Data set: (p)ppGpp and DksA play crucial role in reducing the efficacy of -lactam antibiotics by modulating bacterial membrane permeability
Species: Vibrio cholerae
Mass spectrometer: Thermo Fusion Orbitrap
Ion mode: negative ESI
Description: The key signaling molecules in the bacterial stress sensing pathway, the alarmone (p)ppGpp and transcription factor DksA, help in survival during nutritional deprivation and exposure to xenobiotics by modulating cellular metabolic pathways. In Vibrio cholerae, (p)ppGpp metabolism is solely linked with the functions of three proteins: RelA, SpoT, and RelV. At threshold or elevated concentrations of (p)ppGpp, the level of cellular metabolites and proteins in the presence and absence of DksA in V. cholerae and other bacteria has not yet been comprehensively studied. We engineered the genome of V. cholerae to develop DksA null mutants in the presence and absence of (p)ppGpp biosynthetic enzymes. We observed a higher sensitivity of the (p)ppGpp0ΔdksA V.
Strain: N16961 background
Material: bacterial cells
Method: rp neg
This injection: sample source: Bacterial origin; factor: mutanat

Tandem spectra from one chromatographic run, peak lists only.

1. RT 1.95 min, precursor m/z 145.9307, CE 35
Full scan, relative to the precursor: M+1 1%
ProductMz	Relative intensity
50.0393	31
61.9879	100
95.1322	33
100.9330	42
101.9333	43

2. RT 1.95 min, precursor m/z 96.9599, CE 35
ProductMz	Relative intensity
60.3844	4
78.9588	76
79.9571	48
83.3819	3
96.9598	100

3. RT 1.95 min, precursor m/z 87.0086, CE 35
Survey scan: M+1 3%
ProductMz	Relative intensity
54.0936	67
60.3977	83
64.6096	69
73.4570	65
79.7874	75
87.0084	100

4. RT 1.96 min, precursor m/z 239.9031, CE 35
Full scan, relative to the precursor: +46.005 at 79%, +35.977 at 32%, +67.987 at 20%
ProductMz	Relative intensity
55.0569	80
63.6943	79
87.3457	84
89.5908	83
91.2135	81
94.3046	75
117.4743	78
139.3968	100

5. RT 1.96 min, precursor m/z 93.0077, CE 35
ProductMz	Relative intensity
61.0978	93
72.2187	100
78.9297	96

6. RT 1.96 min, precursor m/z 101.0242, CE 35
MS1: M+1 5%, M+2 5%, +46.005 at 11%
ProductMz	Relative intensity
50.5081	94
58.0006	87
87.3066	100
97.4780	85

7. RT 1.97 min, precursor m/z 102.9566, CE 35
ProductMz	Relative intensity
57.1662	100
64.2322	82
71.7078	97
85.5761	91
89.5128	93
91.4394	97

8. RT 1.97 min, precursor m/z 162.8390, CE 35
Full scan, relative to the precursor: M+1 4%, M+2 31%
ProductMz	Relative intensity
61.9879	49
76.9728	46
83.0414	42
150.0025	46
150.0091	46
150.0224	49
154.9811	46
162.8385	100

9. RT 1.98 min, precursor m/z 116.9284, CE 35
ProductMz	Relative intensity
73.0289	6
99.9255	100
116.9282	70

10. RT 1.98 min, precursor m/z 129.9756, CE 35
ProductMz	Relative intensity
61.9881	100

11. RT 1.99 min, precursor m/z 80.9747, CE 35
ProductMz	Relative intensity
51.8369	100
54.2025	85
62.2687	84
65.2966	87
72.0244	86
79.0197	95

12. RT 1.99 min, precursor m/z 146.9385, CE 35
ProductMz	Relative intensity
61.9881	100

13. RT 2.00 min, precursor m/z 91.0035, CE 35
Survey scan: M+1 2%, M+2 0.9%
ProductMz	Relative intensity
52.6641	86
53.7978	69
54.0287	85
59.5490	77
60.1236	82
65.6996	83
70.5423	100
75.4632	87
81.6394	84

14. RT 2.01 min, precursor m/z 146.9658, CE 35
ProductMz	Relative intensity
61.9881	100

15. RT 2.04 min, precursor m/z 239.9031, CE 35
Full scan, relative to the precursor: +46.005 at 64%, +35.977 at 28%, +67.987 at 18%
ProductMz	Relative intensity
64.0631	100
105.9256	90
145.1008	85
205.2048	94

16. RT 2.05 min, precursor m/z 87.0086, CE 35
ProductMz	Relative intensity
54.7761	100
68.6891	99
73.4990	81

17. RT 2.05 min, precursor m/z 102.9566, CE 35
ProductMz	Relative intensity
51.2787	100
57.6356	90
59.2933	97
68.5314	88
73.0251	89

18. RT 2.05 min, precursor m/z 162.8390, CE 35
ProductMz	Relative intensity
55.2060	30
61.9878	51
68.5624	39
74.3601	31
82.7828	30
89.8259	35
102.3645	35
103.6844	34
129.9903	38
162.8388	100

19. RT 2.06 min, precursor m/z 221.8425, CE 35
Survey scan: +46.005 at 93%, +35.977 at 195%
ProductMz	Relative intensity
62.0161	72
77.9991	78
101.9405	84
127.0595	76
149.9887	94
150.0017	100

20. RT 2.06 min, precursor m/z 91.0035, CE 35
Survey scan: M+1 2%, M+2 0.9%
ProductMz	Relative intensity
51.8318	100
62.8037	100
84.3036	86

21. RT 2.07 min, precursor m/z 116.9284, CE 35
ProductMz	Relative intensity
73.0292	14
99.9255	100
116.9282	82

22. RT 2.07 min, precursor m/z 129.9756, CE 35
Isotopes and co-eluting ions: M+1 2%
ProductMz	Relative intensity
61.9881	100

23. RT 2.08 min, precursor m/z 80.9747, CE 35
ProductMz	Relative intensity
63.9975	98
72.9073	93
74.1906	100
77.4096	90

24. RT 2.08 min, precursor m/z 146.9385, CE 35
ProductMz	Relative intensity
61.9881	100

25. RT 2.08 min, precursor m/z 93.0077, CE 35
ProductMz	Relative intensity
54.7637	100
57.8666	90
62.3659	83
63.6875	88
64.8083	75
66.9554	89
86.0350	79
89.1558	78

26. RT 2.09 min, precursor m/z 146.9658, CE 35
ProductMz	Relative intensity
61.9881	100

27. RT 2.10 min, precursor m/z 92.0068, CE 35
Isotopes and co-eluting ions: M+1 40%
ProductMz	Relative intensity
53.1925	79
57.0861	84
58.5430	78
59.2243	84
59.8552	85
77.2515	99
85.3794	100
88.7013	91

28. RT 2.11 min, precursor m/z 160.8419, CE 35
ProductMz	Relative intensity
55.0564	40
61.9878	47
149.0096	39
160.8414	100

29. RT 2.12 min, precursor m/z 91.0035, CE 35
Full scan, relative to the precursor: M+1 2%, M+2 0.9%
ProductMz	Relative intensity
58.8862	100
59.8450	92

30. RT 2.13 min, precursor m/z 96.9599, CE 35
ProductMz	Relative intensity
70.9036	3
78.9588	60
79.9571	49
96.9598	100

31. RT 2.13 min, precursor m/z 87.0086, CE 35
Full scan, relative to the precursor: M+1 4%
ProductMz	Relative intensity
57.1258	74
69.3986	91
75.0756	75
79.9883	81
81.0633	100

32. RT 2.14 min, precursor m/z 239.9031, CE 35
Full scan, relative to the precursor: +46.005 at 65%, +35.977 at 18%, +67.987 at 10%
ProductMz	Relative intensity
93.9631	39
123.8773	100
135.0431	46
177.0227	43
179.9774	44
217.2705	47

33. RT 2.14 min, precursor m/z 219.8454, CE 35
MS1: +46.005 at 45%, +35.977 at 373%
ProductMz	Relative intensity
51.7322	56
68.6877	64
95.7474	50
139.9571	50
149.0707	53
169.5870	61
173.5437	100

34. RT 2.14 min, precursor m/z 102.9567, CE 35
ProductMz	Relative intensity
59.4693	100
73.2749	97
74.9127	93
87.6535	92
94.6946	100

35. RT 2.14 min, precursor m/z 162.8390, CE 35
ProductMz	Relative intensity
52.9913	65
73.0291	100
77.0691	56
149.9784	72
149.9849	85
149.9986	99
150.0050	83

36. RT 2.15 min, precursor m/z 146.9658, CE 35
ProductMz	Relative intensity
59.0134	5
61.9881	100

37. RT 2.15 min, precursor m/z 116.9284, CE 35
ProductMz	Relative intensity
73.0292	100
99.0085	7
99.9255	3

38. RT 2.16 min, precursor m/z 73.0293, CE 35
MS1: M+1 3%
ProductMz	Relative intensity
50.2459	41
52.9199	30
54.8002	33
67.8896	35
69.0659	32
73.0291	100

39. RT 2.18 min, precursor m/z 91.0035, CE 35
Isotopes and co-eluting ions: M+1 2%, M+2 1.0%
ProductMz	Relative intensity
52.4737	87
57.1565	94
57.5785	100
63.9079	83
65.8208	88
74.5576	91
85.7719	84

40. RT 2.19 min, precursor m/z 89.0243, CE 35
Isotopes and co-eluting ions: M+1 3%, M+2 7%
ProductMz	Relative intensity
51.9728	18
59.8186	14
65.6520	16
68.7632	16
71.3977	15
82.2280	16
89.0242	100

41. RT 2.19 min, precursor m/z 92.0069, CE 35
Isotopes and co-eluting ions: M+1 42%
ProductMz	Relative intensity
52.3682	72
53.0500	100
62.6691	69
63.1282	72
68.4384	72
70.9573	95
73.5697	67
87.4591	71

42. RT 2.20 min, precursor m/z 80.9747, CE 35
ProductMz	Relative intensity
57.0116	100
71.4962	95

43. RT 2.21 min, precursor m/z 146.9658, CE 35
ProductMz	Relative intensity
59.0134	4
61.9881	100

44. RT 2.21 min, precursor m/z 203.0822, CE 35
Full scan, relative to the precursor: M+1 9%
ProductMz	Relative intensity
51.6289	51
54.3623	46
56.7130	52
62.9714	50
64.8017	54
78.8979	52
82.3364	55
86.7410	50
92.6397	49
96.3463	49
112.2983	57
118.0222	100
126.6720	46
182.7607	49
185.3481	50

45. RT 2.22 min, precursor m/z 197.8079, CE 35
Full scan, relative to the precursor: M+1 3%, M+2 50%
ProductMz	Relative intensity
58.0242	7
61.9881	34
74.9565	6
91.9115	8
107.9063	8
136.1015	7
160.8418	31
162.8387	100
197.8077	23

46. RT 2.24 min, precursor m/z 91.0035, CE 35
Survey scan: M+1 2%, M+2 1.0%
ProductMz	Relative intensity
50.1823	79
54.9329	88
77.2830	83
78.5644	100
79.3889	92
80.9197	88
85.7433	84

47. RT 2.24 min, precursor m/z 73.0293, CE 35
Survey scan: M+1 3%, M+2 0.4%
ProductMz	Relative intensity
52.9459	87
60.0379	100

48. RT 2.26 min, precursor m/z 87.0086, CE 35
ProductMz	Relative intensity
51.4009	100
82.9122	96

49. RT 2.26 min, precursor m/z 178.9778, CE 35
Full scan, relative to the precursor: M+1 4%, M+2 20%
ProductMz	Relative intensity
90.9978	100
100.9151	14
120.0468	11
131.9545	11
134.9877	96
146.0788	14
154.8454	11
172.0928	13

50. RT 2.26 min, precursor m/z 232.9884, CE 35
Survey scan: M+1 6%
ProductMz	Relative intensity
65.9427	30
66.9694	34
78.9585	35
96.9693	34
99.9452	40
111.9752	36
118.0040	36
145.0080	100
149.9817	55
149.9900	40
150.0053	61
188.9979	81
225.2136	37
232.9878	40

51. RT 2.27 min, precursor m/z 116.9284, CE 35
ProductMz	Relative intensity
73.0292	100
99.0085	7
99.9255	18
116.9282	13

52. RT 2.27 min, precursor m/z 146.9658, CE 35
ProductMz	Relative intensity
61.9881	100

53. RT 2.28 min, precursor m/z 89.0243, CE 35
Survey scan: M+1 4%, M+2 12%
ProductMz	Relative intensity
61.4650	17
68.7471	13
70.1241	12
71.9728	14
89.0241	100

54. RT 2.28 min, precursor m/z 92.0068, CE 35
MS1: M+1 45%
ProductMz	Relative intensity
50.0932	94
57.8612	83
58.6118	82
66.4134	87
71.6535	91
73.1207	93
75.0222	100

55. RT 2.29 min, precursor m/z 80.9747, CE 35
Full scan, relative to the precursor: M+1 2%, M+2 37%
ProductMz	Relative intensity
65.2935	91
65.4534	100
69.9850	79

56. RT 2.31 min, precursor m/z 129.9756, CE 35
ProductMz	Relative intensity
61.9881	100

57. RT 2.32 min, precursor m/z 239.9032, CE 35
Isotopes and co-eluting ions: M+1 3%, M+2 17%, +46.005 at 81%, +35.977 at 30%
ProductMz	Relative intensity
67.0840	83
84.9914	84
155.8083	100
218.8820	90

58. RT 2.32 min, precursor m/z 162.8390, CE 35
ProductMz	Relative intensity
51.9994	34
60.0494	34
61.9879	46
123.8404	32
162.8386	100

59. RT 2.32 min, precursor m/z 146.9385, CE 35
ProductMz	Relative intensity
61.9881	100

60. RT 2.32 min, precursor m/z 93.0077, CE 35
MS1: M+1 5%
ProductMz	Relative intensity
60.7078	100
68.9792	86
74.7109	88
77.9668	78
78.5662	92
78.7725	88
84.6008	91
90.0898	85

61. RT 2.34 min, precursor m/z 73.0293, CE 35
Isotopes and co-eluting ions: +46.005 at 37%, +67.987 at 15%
ProductMz	Relative intensity
70.7318	100

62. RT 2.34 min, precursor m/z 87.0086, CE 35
ProductMz	Relative intensity
59.4496	94
61.1269	87
67.4724	84
71.4515	87
87.0083	100

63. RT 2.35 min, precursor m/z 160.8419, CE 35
ProductMz	Relative intensity
75.0988	29
103.0509	31
149.9798	39
149.9869	40
160.8419	100

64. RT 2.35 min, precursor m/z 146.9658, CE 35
ProductMz	Relative intensity
61.9881	100

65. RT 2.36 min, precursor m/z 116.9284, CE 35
ProductMz	Relative intensity
73.0292	25
99.9254	100
116.9282	81

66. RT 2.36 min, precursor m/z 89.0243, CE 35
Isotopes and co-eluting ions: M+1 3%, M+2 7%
ProductMz	Relative intensity
61.1788	13
62.4374	13
67.4688	13
69.2684	12
70.3357	13
74.7970	12
89.0240	100

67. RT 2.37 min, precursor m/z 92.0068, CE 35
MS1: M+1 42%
ProductMz	Relative intensity
50.1015	89
57.3841	89
59.4650	93
66.4154	92
76.8022	100
82.8682	95
86.8117	90

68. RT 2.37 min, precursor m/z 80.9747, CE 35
ProductMz	Relative intensity
53.9479	78
55.3421	78
57.6518	100
61.9791	73
69.4868	69
71.4818	92

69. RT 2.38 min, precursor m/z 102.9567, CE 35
ProductMz	Relative intensity
53.4350	80
54.3059	98
59.6334	90
65.0146	84
68.6096	85
75.1441	100
85.1055	100
96.5259	95

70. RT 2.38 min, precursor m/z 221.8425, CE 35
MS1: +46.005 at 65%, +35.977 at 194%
ProductMz	Relative intensity
59.9621	100
113.0714	78
137.0655	89
140.1500	73
149.9727	93
149.9867	99
150.0009	94
200.8409	87

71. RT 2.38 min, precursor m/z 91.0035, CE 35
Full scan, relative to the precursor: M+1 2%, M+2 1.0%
ProductMz	Relative intensity
50.2282	76
53.6528	100
54.8952	100
56.9697	98
62.3044	81
74.2385	99

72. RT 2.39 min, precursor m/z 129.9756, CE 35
ProductMz	Relative intensity
61.9881	100

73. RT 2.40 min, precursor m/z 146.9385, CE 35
ProductMz	Relative intensity
61.9881	100

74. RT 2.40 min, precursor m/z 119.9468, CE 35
ProductMz	Relative intensity
52.4040	12
55.4186	11
61.9881	100
62.3931	12
63.4138	13
73.4035	11
80.4905	10
107.0102	10
114.4181	12
